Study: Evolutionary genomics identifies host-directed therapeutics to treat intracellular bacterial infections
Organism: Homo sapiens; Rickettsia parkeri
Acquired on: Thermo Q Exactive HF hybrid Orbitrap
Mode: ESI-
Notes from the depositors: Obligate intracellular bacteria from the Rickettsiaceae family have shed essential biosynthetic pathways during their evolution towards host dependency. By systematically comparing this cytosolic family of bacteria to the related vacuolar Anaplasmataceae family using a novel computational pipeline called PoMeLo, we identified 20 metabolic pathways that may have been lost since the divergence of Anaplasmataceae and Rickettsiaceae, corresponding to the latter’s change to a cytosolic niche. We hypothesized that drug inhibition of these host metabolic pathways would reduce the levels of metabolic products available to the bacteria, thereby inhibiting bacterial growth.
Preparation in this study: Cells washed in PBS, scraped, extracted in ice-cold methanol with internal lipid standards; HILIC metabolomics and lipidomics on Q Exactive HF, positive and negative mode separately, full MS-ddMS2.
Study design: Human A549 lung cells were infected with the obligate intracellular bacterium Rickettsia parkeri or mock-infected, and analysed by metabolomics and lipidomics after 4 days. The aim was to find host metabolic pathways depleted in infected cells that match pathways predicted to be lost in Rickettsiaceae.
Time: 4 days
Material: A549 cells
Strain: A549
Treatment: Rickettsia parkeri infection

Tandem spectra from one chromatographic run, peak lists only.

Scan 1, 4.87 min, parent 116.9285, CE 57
abundant at m/z 99.9258, 116.9285.
less abundant at m/z 73.0295.

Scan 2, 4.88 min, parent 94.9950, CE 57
abundant at m/z 94.9950.
less abundant at m/z 55.2219, 80.1916, 86.3740.

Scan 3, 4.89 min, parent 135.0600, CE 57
abundant at m/z 92.0254.
less abundant at m/z 65.0144.
low abundance at m/z 66.0096, 106.0284, 133.0157.

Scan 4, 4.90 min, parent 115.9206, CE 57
abundant at m/z 99.9259, 115.9206.
less abundant at m/z 71.4102.

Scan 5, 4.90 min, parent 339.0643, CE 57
abundant at m/z 94.9950.
less abundant at m/z 224.9262.
low abundance at m/z 141.0417, 165.9520.

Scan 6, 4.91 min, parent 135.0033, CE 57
abundant at m/z 92.0254.
less abundant at m/z 65.0144.
low abundance at m/z 66.0097, 106.0285, 133.0157.

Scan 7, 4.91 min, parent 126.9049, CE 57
abundant at m/z 126.9049.
low abundance at m/z 53.0607.

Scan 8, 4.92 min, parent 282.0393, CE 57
abundant at m/z 96.9104, 201.0595, 244.0654, 266.1459.

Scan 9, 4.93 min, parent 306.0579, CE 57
abundant at m/z 61.9882.

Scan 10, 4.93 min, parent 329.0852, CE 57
abundant at m/z 61.9882.
low abundance at m/z 70.1960, 108.0847, 134.7609.

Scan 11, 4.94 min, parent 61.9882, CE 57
abundant at m/z 61.9882.

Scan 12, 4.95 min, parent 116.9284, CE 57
abundant at m/z 99.9257, 116.9284.
less abundant at m/z 73.0295.
